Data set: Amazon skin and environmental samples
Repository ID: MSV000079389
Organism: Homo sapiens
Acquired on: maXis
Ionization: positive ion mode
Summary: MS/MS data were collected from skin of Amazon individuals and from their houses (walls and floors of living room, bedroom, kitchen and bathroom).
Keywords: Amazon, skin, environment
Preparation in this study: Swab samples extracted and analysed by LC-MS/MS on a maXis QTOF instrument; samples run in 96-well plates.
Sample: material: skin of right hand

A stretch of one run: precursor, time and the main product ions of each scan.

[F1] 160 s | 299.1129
135.082 | 52; 203.070 | 52; 209.083 | 48
210.148 | 48; 215.105 | 42; 245.118 | 61
257.249 | 44; 259.070 | 75; 263.126 | 42
265.173 | 47; 268.067 | 100; 281.142 | 51
283.168 | 56; 297.164 | 79

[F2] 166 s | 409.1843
111.079 | 8; 133.099 | 7; 184.072 | 11
192.085 | 9; 193.082 | 12; 209.080 | 17
225.113 | 15; 242.147 | 8; 278.156 | 10
354.199 | 7; 374.237 | 16; 391.193 | 14
407.190 | 34; 409.184 | 100

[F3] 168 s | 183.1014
95.051 | 62; 102.017 | 41; 106.079 | 64
109.101 | 70; 123.080 | 96; 125.061 | 73
134.028 | 38; 137.099 | 63; 147.082 | 88
155.112 | 42; 159.971 | 42; 165.088 | 39
166.095 | 59; 183.099 | 100

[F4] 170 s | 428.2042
104.108 | 13; 184.074 | 100; 185.130 | 8
191.107 | 7; 193.087 | 7; 199.112 | 6
241.139 | 5; 251.127 | 6; 265.144 | 82
266.148 | 10; 267.155 | 6; 300.208 | 5
426.190 | 6; 428.204 | 72

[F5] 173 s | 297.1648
95.048 | 11; 121.041 | 12; 123.084 | 11
149.063 | 10; 191.108 | 34; 203.071 | 16
211.075 | 18; 237.092 | 15; 251.131 | 10
254.086 | 10; 263.159 | 12; 279.139 | 37
295.151 | 19; 297.168 | 100

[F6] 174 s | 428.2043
104.108 | 34; 184.074 | 81; 185.078 | 9
193.121 | 5; 195.102 | 6; 215.139 | 5
233.115 | 5; 252.090 | 5; 265.142 | 6
267.118 | 6; 267.158 | 5; 410.191 | 5
411.199 | 5; 428.206 | 100

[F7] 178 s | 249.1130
105.070 | 4; 131.086 | 5; 149.095 | 6
157.063 | 9; 159.079 | 6; 167.068 | 4
171.080 | 7; 185.114 | 5; 187.071 | 6
189.093 | 5; 191.108 | 5; 203.071 | 6
231.107 | 6; 249.114 | 100

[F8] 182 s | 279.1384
149.022 | 70; 177.062 | 42; 189.112 | 43
209.118 | 43; 211.075 | 90; 212.085 | 44
218.107 | 37; 243.158 | 62; 258.095 | 41
258.174 | 46; 262.167 | 40; 263.136 | 63
267.089 | 49; 279.136 | 100

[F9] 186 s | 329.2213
125.098 | 11; 155.107 | 7; 175.120 | 14
189.092 | 7; 209.115 | 10; 211.078 | 13
237.089 | 9; 275.201 | 12; 293.115 | 10
293.214 | 8; 295.187 | 8; 311.126 | 12
311.219 | 8; 329.219 | 100

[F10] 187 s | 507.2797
177.163 | 37; 178.170 | 6; 181.048 | 9
193.159 | 11; 195.174 | 15; 209.156 | 6
211.170 | 25; 212.172 | 6; 213.186 | 23
214.189 | 7; 265.105 | 6; 265.141 | 25
267.157 | 100; 268.161 | 7

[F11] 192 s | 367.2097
99.043 | 9; 126.067 | 9; 163.114 | 14
185.119 | 13; 195.099 | 12; 211.139 | 10
251.167 | 13; 293.172 | 9; 332.189 | 11
333.205 | 13; 349.204 | 22; 365.164 | 10
365.194 | 16; 367.209 | 100

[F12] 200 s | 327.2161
105.070 | 67; 133.102 | 73; 141.089 | 57
151.074 | 76; 165.091 | 55; 181.122 | 57
237.093 | 65; 291.196 | 99; 293.175 | 60
309.169 | 68; 309.206 | 80; 311.130 | 100
325.203 | 84; 327.212 | 73

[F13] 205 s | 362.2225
89.059 | 38; 102.068 | 32; 133.089 | 51
146.098 | 30; 161.062 | 38; 167.070 | 33
199.129 | 31; 209.116 | 35; 221.140 | 48
251.203 | 35; 265.176 | 35; 308.226 | 33
326.233 | 100; 327.219 | 53

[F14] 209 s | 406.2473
89.060 | 45; 107.087 | 12; 124.082 | 17
125.095 | 17; 133.087 | 100; 143.106 | 12
151.115 | 15; 155.100 | 34; 177.114 | 34
199.122 | 14; 221.137 | 25; 334.241 | 14
389.198 | 19; 391.208 | 11

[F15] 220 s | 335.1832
97.068 | 5; 143.082 | 5; 149.098 | 6
159.115 | 6; 181.133 | 6; 187.081 | 5
189.134 | 5; 191.144 | 10; 206.096 | 5
211.133 | 6; 277.143 | 5; 318.166 | 5
333.166 | 12; 335.184 | 100

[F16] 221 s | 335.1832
85.068 | 5; 119.089 | 6; 177.126 | 5
184.015 | 6; 201.149 | 5; 203.115 | 5
209.115 | 5; 227.064 | 8; 269.120 | 7
301.211 | 5; 317.169 | 6; 317.210 | 6
333.168 | 6; 335.183 | 100

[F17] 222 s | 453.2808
137.066 | 6; 143.107 | 6; 167.107 | 6
183.104 | 9; 189.128 | 6; 223.131 | 5
237.127 | 5; 249.145 | 10; 267.157 | 8
379.176 | 5; 433.257 | 13; 435.272 | 12
451.265 | 56; 453.281 | 100

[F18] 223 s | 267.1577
109.064 | 9; 141.093 | 5; 159.114 | 5
163.111 | 4; 189.127 | 7; 209.119 | 10
209.151 | 9; 219.137 | 5; 233.151 | 5
249.148 | 13; 249.186 | 8; 251.162 | 5
255.101 | 4; 267.156 | 100

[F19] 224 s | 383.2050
97.066 | 40; 104.106 | 61; 143.108 | 39
175.114 | 48; 184.072 | 50; 209.152 | 42
290.210 | 63; 347.159 | 40; 347.226 | 48
349.208 | 42; 349.238 | 55; 381.191 | 94
381.222 | 55; 383.204 | 100

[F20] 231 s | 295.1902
95.088 | 44; 99.043 | 56; 113.097 | 50
121.100 | 54; 125.097 | 48; 127.076 | 56
133.048 | 60; 141.094 | 72; 149.132 | 46
153.090 | 53; 167.109 | 56; 195.098 | 58
277.181 | 65; 295.187 | 100

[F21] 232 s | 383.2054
123.043 | 45; 123.083 | 39; 127.117 | 53
143.108 | 31; 153.095 | 38; 205.121 | 34
233.146 | 33; 267.123 | 31; 349.197 | 31
351.214 | 89; 367.276 | 42; 381.187 | 81
381.225 | 100; 383.205 | 74

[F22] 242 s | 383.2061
99.044 | 68; 101.060 | 35; 109.102 | 37
127.113 | 77; 136.084 | 32; 137.095 | 32
143.107 | 37; 149.096 | 36; 153.095 | 32
161.097 | 33; 183.099 | 38; 381.190 | 73
381.226 | 49; 383.207 | 100

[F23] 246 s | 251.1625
99.048 | 3; 107.087 | 6; 133.105 | 3
145.104 | 2; 158.111 | 2; 163.150 | 3
213.110 | 3; 213.136 | 2; 215.145 | 3
217.118 | 3; 217.161 | 4; 233.153 | 4
249.145 | 3; 251.162 | 100

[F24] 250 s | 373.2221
93.072 | 26; 109.066 | 29; 121.096 | 33
123.082 | 42; 125.097 | 36; 133.101 | 46
143.106 | 27; 159.115 | 32; 165.092 | 43
197.120 | 59; 295.190 | 31; 357.194 | 26
371.175 | 27; 373.222 | 100

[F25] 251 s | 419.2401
109.104 | 8; 121.103 | 7; 123.120 | 8
135.081 | 8; 143.108 | 7; 249.144 | 8
305.169 | 9; 335.189 | 6; 345.135 | 8
367.246 | 11; 383.243 | 7; 401.249 | 15
417.232 | 14; 419.240 | 100

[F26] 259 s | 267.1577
99.043 | 12; 100.053 | 9; 145.105 | 12
149.095 | 9; 188.028 | 8; 220.132 | 8
231.141 | 8; 248.122 | 8; 248.160 | 10
249.151 | 12; 250.136 | 10; 251.166 | 14
251.203 | 12; 267.157 | 100

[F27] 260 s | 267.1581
109.104 | 7; 121.102 | 6; 137.097 | 8
137.134 | 7; 149.095 | 6; 194.115 | 6
210.088 | 5; 227.172 | 6; 231.140 | 10
249.113 | 8; 249.146 | 7; 250.158 | 6
251.200 | 9; 267.158 | 100

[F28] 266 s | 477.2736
93.071 | 45; 99.046 | 43; 149.093 | 57
192.135 | 81; 193.138 | 44; 227.128 | 57
245.142 | 51; 249.147 | 52; 441.249 | 57
443.275 | 47; 457.242 | 76; 459.257 | 87
475.232 | 59; 475.272 | 100

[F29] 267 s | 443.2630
99.079 | 58; 107.085 | 76; 109.066 | 57
125.097 | 82; 143.108 | 75; 153.092 | 100
183.105 | 52; 191.149 | 56; 214.118 | 94
239.132 | 57; 251.163 | 71; 391.253 | 53
391.287 | 68; 443.259 | 97

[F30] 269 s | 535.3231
83.049 | 6; 125.097 | 6; 127.079 | 9
147.082 | 6; 153.093 | 6; 267.157 | 6
319.155 | 6; 335.184 | 9; 347.185 | 6
483.339 | 6; 501.323 | 10; 517.317 | 9
533.306 | 36; 535.323 | 100

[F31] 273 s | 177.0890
91.054 | 31; 121.072 | 47; 134.975 | 46
136.074 | 35; 142.092 | 22; 145.010 | 36
149.026 | 37; 150.101 | 34; 153.064 | 31
158.006 | 36; 159.082 | 21; 159.162 | 29
163.073 | 28; 177.093 | 100

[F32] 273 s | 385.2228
95.086 | 63; 125.094 | 46; 179.104 | 49
183.100 | 51; 191.101 | 54; 197.117 | 54
209.155 | 45; 227.130 | 51; 349.200 | 53
365.231 | 47; 366.204 | 48; 367.213 | 60
367.243 | 75; 385.219 | 100

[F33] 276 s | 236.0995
83.052 | 61; 86.098 | 50; 97.100 | 58
125.106 | 50; 142.031 | 49; 153.099 | 45
166.093 | 45; 169.140 | 45; 175.109 | 47
192.130 | 50; 206.162 | 51; 218.084 | 47
227.066 | 91; 236.100 | 100

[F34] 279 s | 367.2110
97.065 | 51; 97.108 | 51; 109.066 | 46
109.097 | 48; 155.107 | 46; 155.143 | 79
179.105 | 47; 223.133 | 66; 349.201 | 89
351.175 | 68; 351.251 | 45; 365.198 | 63
365.229 | 88; 367.208 | 100

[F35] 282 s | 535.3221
95.049 | 6; 107.087 | 5; 123.085 | 7
125.097 | 5; 189.125 | 6; 249.145 | 9
309.166 | 5; 419.239 | 9; 462.249 | 6
516.311 | 7; 517.312 | 7; 519.335 | 5
533.311 | 45; 535.322 | 100

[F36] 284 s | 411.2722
109.104 | 76; 153.096 | 84; 165.125 | 69
167.100 | 84; 191.111 | 84; 205.123 | 70
225.149 | 73; 239.127 | 70; 295.235 | 93
391.241 | 100; 393.227 | 84; 395.243 | 70
409.219 | 93; 409.250 | 80

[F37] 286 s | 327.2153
95.087 | 25; 119.086 | 23; 123.081 | 30
125.097 | 32; 127.112 | 24; 137.094 | 25
153.090 | 22; 183.102 | 26; 291.194 | 21
293.209 | 24; 310.209 | 21; 311.222 | 28
325.198 | 30; 327.213 | 100

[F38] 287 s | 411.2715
99.045 | 61; 109.103 | 72; 165.093 | 63
183.103 | 71; 197.131 | 91; 209.118 | 56
223.129 | 58; 251.125 | 60; 291.197 | 75
357.240 | 75; 393.223 | 68; 393.263 | 100
394.261 | 63; 409.245 | 59

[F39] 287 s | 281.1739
95.085 | 35; 100.090 | 44; 137.104 | 44
147.083 | 35; 149.026 | 55; 151.110 | 53
155.150 | 37; 163.156 | 36; 185.133 | 60
237.161 | 34; 263.166 | 100; 265.147 | 42
265.179 | 45; 281.172 | 99

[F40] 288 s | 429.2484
93.069 | 52; 109.065 | 57; 125.098 | 51
133.103 | 54; 139.115 | 37; 151.106 | 34
195.139 | 40; 377.271 | 41; 395.245 | 51
395.279 | 69; 396.282 | 35; 413.252 | 69
427.258 | 38; 429.247 | 100

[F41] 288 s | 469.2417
99.046 | 26; 111.082 | 12; 125.096 | 12
161.134 | 11; 163.110 | 11; 201.129 | 16
207.099 | 12; 263.164 | 11; 283.149 | 13
419.273 | 11; 451.233 | 12; 451.256 | 12
467.258 | 16; 469.239 | 100

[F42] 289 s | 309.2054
107.084 | 27; 125.098 | 36; 139.073 | 22
151.074 | 21; 153.058 | 34; 155.105 | 30
165.089 | 27; 193.124 | 26; 239.180 | 24
275.202 | 24; 291.193 | 40; 292.205 | 23
293.210 | 25; 309.203 | 100

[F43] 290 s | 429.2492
99.045 | 42; 107.088 | 36; 125.096 | 49
143.106 | 42; 165.131 | 56; 209.156 | 65
377.270 | 61; 391.248 | 36; 395.279 | 100
409.214 | 40; 411.234 | 39; 413.241 | 56
414.253 | 36; 427.242 | 56

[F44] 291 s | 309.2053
99.083 | 22; 107.085 | 25; 163.111 | 24
165.123 | 25; 175.147 | 23; 193.122 | 23
194.127 | 24; 197.081 | 22; 265.179 | 43
275.201 | 22; 291.196 | 35; 292.201 | 24
293.210 | 50; 309.204 | 100

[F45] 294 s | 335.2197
109.070 | 5; 124.125 | 5; 149.099 | 5
178.119 | 8; 193.079 | 6; 232.103 | 5
250.096 | 5; 289.215 | 7; 292.092 | 6
314.379 | 5; 317.209 | 11; 325.168 | 5
333.200 | 11; 335.220 | 100

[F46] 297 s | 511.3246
95.050 | 60; 141.056 | 52; 141.091 | 56
153.091 | 50; 163.113 | 51; 171.101 | 57
184.074 | 80; 193.122 | 61; 211.134 | 55
227.167 | 65; 307.187 | 56; 491.286 | 69
495.289 | 83; 509.305 | 100

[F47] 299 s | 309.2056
99.045 | 51; 123.078 | 55; 133.099 | 86
149.095 | 69; 165.090 | 50; 167.107 | 49
207.139 | 58; 210.119 | 58; 249.148 | 46
257.185 | 51; 273.185 | 65; 289.184 | 53
291.197 | 100; 309.201 | 64

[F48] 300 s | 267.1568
95.086 | 12; 149.101 | 8; 149.129 | 10
193.130 | 8; 221.180 | 9; 223.129 | 7
223.178 | 8; 231.141 | 8; 245.113 | 8
248.137 | 17; 250.150 | 8; 251.200 | 7
265.139 | 18; 267.158 | 100

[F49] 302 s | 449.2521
93.070 | 22; 101.058 | 20; 123.043 | 17
133.068 | 23; 165.091 | 21; 176.076 | 22
227.131 | 22; 233.122 | 23; 333.202 | 17
391.243 | 20; 429.267 | 16; 447.232 | 40
447.270 | 100; 449.253 | 98

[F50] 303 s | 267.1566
95.046 | 6; 99.084 | 12; 123.118 | 10
137.135 | 6; 141.090 | 7; 145.113 | 8
165.123 | 7; 167.094 | 7; 184.074 | 7
189.134 | 8; 223.061 | 7; 249.273 | 7
251.197 | 11; 267.159 | 100

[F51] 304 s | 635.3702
93.070 | 16; 95.089 | 12; 165.094 | 12
249.155 | 12; 267.152 | 12; 293.168 | 13
317.134 | 15; 321.200 | 14; 435.260 | 17
475.274 | 14; 489.279 | 14; 617.338 | 15
633.360 | 61; 635.373 | 100

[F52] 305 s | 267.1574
86.072 | 8; 109.068 | 7; 113.061 | 12
137.062 | 8; 177.097 | 8; 189.125 | 8
190.067 | 8; 224.124 | 10; 225.136 | 9
228.137 | 8; 247.133 | 8; 248.129 | 8
249.264 | 8; 267.156 | 100

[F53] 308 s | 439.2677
95.050 | 40; 119.087 | 25; 127.113 | 30
135.078 | 22; 143.103 | 26; 155.111 | 38
195.135 | 25; 299.168 | 24; 320.299 | 24
360.218 | 23; 370.278 | 22; 405.263 | 22
437.271 | 29; 439.268 | 100

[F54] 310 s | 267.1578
99.048 | 10; 100.089 | 10; 107.086 | 15
111.080 | 14; 125.064 | 10; 127.114 | 11
173.104 | 10; 207.108 | 9; 221.155 | 13
223.207 | 10; 231.138 | 15; 233.190 | 12
251.198 | 22; 267.157 | 100

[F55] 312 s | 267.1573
97.101 | 9; 151.115 | 10; 161.097 | 8
168.144 | 9; 195.102 | 10; 197.148 | 8
205.194 | 9; 209.129 | 9; 225.180 | 8
229.084 | 11; 231.171 | 8; 234.115 | 8
248.198 | 8; 267.157 | 100

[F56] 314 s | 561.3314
184.074 | 14; 213.110 | 15; 227.128 | 18
231.121 | 20; 245.140 | 20; 373.224 | 15
387.239 | 15; 419.237 | 24; 543.316 | 26
544.323 | 18; 545.340 | 17; 558.318 | 20
559.321 | 58; 561.337 | 100

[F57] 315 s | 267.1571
87.045 | 8; 99.045 | 12; 149.139 | 7
167.115 | 8; 171.199 | 7; 186.109 | 11
190.078 | 7; 210.102 | 7; 225.185 | 8
249.148 | 17; 251.204 | 10; 257.111 | 7
265.142 | 7; 267.157 | 100

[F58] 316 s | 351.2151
99.049 | 11; 99.079 | 13; 145.103 | 11
157.105 | 11; 163.112 | 11; 211.106 | 13
287.190 | 13; 291.185 | 14; 300.162 | 12
323.178 | 11; 332.219 | 11; 349.191 | 27
349.256 | 11; 351.213 | 100

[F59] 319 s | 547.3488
125.095 | 17; 143.107 | 22; 171.101 | 17
217.143 | 17; 227.127 | 17; 285.203 | 100
286.208 | 18; 369.226 | 16; 371.240 | 20
387.242 | 23; 511.318 | 23; 529.342 | 24
530.339 | 17; 545.341 | 44

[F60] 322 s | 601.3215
125.095 | 16; 171.098 | 27; 183.097 | 25
225.114 | 26; 227.129 | 100; 345.195 | 17
413.211 | 23; 415.235 | 41; 567.303 | 21
583.309 | 28; 584.317 | 20; 585.324 | 23
598.325 | 52; 599.324 | 46

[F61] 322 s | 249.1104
107.086 | 12; 131.091 | 13; 135.118 | 10
139.075 | 11; 142.047 | 12; 155.130 | 10
157.102 | 12; 165.131 | 11; 173.096 | 11
177.100 | 12; 223.106 | 10; 233.155 | 13
239.140 | 13; 249.112 | 100

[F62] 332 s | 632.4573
133.089 | 24; 171.107 | 24; 179.102 | 28
227.127 | 46; 228.129 | 26; 369.226 | 31
417.237 | 21; 441.247 | 31; 447.239 | 22
611.339 | 31; 616.425 | 30; 617.415 | 22
629.356 | 23; 632.456 | 100

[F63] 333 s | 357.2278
105.068 | 12; 113.061 | 15; 127.118 | 15
157.086 | 13; 162.064 | 14; 187.037 | 13
211.094 | 13; 243.178 | 15; 279.231 | 14
281.211 | 20; 300.187 | 13; 321.241 | 13
355.277 | 12; 357.227 | 100

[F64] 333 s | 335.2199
89.065 | 14; 99.047 | 10; 99.083 | 19
113.059 | 10; 117.094 | 9; 139.116 | 11
151.123 | 11; 168.079 | 10; 199.803 | 11
273.126 | 11; 293.177 | 10; 314.147 | 11
333.203 | 13; 335.221 | 100

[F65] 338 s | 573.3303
143.110 | 55; 171.103 | 98; 209.155 | 46
227.126 | 100; 245.137 | 52; 369.225 | 44
385.222 | 100; 386.230 | 63; 399.235 | 46
415.230 | 54; 555.313 | 62; 557.313 | 45
558.338 | 45; 573.337 | 52

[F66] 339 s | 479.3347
125.058 | 51; 165.093 | 65; 165.127 | 51
173.132 | 52; 177.094 | 48; 267.202 | 56
287.176 | 59; 413.163 | 55; 425.295 | 48
443.317 | 52; 461.328 | 66; 463.320 | 59
477.283 | 100; 479.331 | 57

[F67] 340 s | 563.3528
157.102 | 14; 277.212 | 14; 305.212 | 15
345.205 | 16; 403.242 | 12; 416.251 | 13
445.255 | 15; 447.282 | 14; 505.320 | 21
545.318 | 16; 545.382 | 12; 549.316 | 14
561.338 | 71; 563.356 | 100

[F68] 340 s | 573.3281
121.097 | 58; 125.097 | 64; 137.097 | 66
163.114 | 64; 213.112 | 56; 227.126 | 100
245.139 | 77; 307.186 | 64; 313.274 | 83
401.212 | 67; 433.216 | 70; 537.333 | 57
539.326 | 70; 555.317 | 64

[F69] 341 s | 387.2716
99.045 | 8; 105.076 | 8; 132.060 | 10
143.112 | 8; 189.121 | 8; 201.150 | 29
227.129 | 28; 245.140 | 21; 246.147 | 9
350.344 | 8; 369.151 | 8; 371.242 | 33
385.296 | 8; 387.271 | 100

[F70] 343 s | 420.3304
93.072 | 47; 109.070 | 38; 121.107 | 41
124.085 | 35; 145.067 | 35; 157.105 | 37
159.116 | 44; 167.105 | 35; 201.148 | 36
343.214 | 41; 355.674 | 39; 401.265 | 72
405.253 | 37; 420.336 | 100

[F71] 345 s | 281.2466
95.088 | 62; 107.088 | 48; 109.102 | 49
135.118 | 100; 152.144 | 52; 153.128 | 69
163.142 | 50; 179.152 | 60; 207.181 | 48
246.132 | 50; 262.174 | 50; 263.235 | 62
277.152 | 53; 281.245 | 65

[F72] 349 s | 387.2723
96.088 | 6; 109.100 | 9; 155.100 | 6
201.155 | 8; 232.209 | 7; 245.138 | 7
270.174 | 7; 291.204 | 16; 345.136 | 7
353.316 | 6; 356.199 | 8; 371.248 | 14
372.248 | 9; 387.270 | 100

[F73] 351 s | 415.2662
106.081 | 2; 183.118 | 3; 185.101 | 2
187.102 | 2; 189.168 | 3; 213.120 | 2
237.185 | 3; 246.163 | 2; 283.138 | 2
294.315 | 2; 331.194 | 2; 361.262 | 2
413.315 | 2; 415.267 | 100

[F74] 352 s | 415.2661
96.055 | 2; 109.103 | 4; 161.132 | 3
169.163 | 2; 189.150 | 3; 201.131 | 3
201.170 | 3; 337.257 | 2; 396.271 | 3
396.313 | 3; 396.714 | 3; 397.346 | 3
399.320 | 3; 415.266 | 100

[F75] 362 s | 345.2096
91.054 | 37; 92.056 | 28; 97.108 | 31
115.117 | 29; 179.150 | 31; 253.223 | 34
257.213 | 36; 284.220 | 30; 291.269 | 28
308.271 | 45; 327.200 | 85; 328.201 | 74
329.205 | 33; 345.208 | 100

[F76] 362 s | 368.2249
91.055 | 13; 105.072 | 10; 159.014 | 9
165.132 | 7; 171.013 | 10; 185.031 | 7
277.217 | 7; 327.199 | 100; 328.201 | 30
333.245 | 7; 345.209 | 68; 346.214 | 14
347.205 | 7; 351.256 | 11

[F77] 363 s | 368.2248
91.055 | 22; 95.048 | 5; 115.074 | 5
121.099 | 7; 151.115 | 7; 161.127 | 7
175.157 | 8; 185.026 | 8; 327.199 | 100
328.199 | 33; 329.198 | 10; 345.209 | 97
346.210 | 24; 347.211 | 7

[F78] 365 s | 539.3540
91.056 | 63; 111.078 | 70; 143.108 | 96
175.110 | 67; 209.152 | 77; 227.161 | 55
245.135 | 51; 267.169 | 100; 295.233 | 62
351.244 | 60; 503.329 | 51; 519.371 | 67
537.353 | 98; 539.349 | 77

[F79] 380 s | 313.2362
109.102 | 15; 135.116 | 16; 138.137 | 15
149.067 | 16; 189.131 | 15; 197.162 | 16
233.100 | 13; 253.256 | 16; 259.156 | 15
277.212 | 20; 278.216 | 14; 279.236 | 20
295.223 | 19; 313.234 | 100

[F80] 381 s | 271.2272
95.087 | 94; 97.103 | 41; 101.026 | 43
109.105 | 100; 125.099 | 38; 137.148 | 35
141.133 | 38; 143.111 | 36; 175.150 | 66
207.214 | 55; 219.130 | 45; 235.204 | 85
253.217 | 83; 254.219 | 68

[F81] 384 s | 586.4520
89.062 | 17; 133.087 | 39; 177.110 | 22
283.177 | 7; 327.213 | 7; 328.208 | 8
371.228 | 14; 372.230 | 12; 415.253 | 32
416.259 | 8; 455.110 | 7; 569.428 | 13
570.440 | 7; 586.455 | 100

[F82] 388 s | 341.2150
85.103 | 16; 91.056 | 22; 131.084 | 11
135.118 | 11; 159.014 | 12; 171.010 | 10
185.028 | 13; 263.240 | 17; 323.249 | 17
324.207 | 10; 325.253 | 15; 339.291 | 24
339.343 | 12; 341.215 | 100

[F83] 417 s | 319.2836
83.084 | 50; 89.061 | 69; 94.076 | 54
99.120 | 100; 113.099 | 64; 151.098 | 72
152.103 | 61; 169.158 | 55; 220.211 | 53
229.150 | 55; 244.180 | 51; 275.256 | 51
305.153 | 71; 317.186 | 58

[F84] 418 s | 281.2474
95.087 | 66; 125.140 | 37; 133.104 | 35
137.135 | 32; 149.024 | 37; 149.131 | 34
150.029 | 36; 153.129 | 34; 163.150 | 52
175.149 | 36; 247.171 | 33; 247.245 | 36
262.140 | 34; 281.251 | 100

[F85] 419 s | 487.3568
191.109 | 6; 299.243 | 8; 331.156 | 7
350.221 | 8; 393.310 | 8; 410.308 | 6
439.320 | 14; 443.356 | 6; 469.301 | 8
469.336 | 8; 471.306 | 7; 471.345 | 6
485.322 | 33; 487.358 | 100

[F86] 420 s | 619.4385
155.110 | 8; 236.167 | 5; 245.159 | 6
247.174 | 6; 267.114 | 6; 321.239 | 21
327.186 | 5; 335.247 | 5; 391.225 | 6
459.295 | 6; 617.372 | 9; 617.404 | 13
617.464 | 9; 619.437 | 100

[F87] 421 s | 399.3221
109.101 | 59; 147.118 | 52; 149.134 | 66
175.143 | 60; 187.156 | 52; 191.183 | 100
192.180 | 85; 195.137 | 55; 203.179 | 88
207.138 | 51; 209.151 | 80; 217.195 | 75
221.154 | 87; 311.243 | 55

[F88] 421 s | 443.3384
109.108 | 7; 127.131 | 6; 135.118 | 11
229.159 | 6; 267.176 | 6; 267.218 | 6
285.189 | 6; 399.328 | 7; 423.325 | 10
425.303 | 6; 425.330 | 7; 441.167 | 6
441.324 | 6; 443.337 | 100

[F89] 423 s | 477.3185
107.084 | 14; 133.084 | 26; 149.130 | 12
151.110 | 16; 181.125 | 14; 209.193 | 11
269.149 | 12; 390.214 | 10; 425.304 | 13
429.332 | 23; 430.338 | 18; 457.207 | 11
475.341 | 26; 477.317 | 100

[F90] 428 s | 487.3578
133.094 | 4; 165.093 | 6; 177.166 | 7
186.124 | 5; 191.179 | 4; 213.133 | 4
221.165 | 4; 249.143 | 4; 297.218 | 5
427.372 | 5; 443.354 | 5; 471.345 | 6
485.330 | 11; 487.359 | 100

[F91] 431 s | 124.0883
107.062 | 8; 124.087 | 100
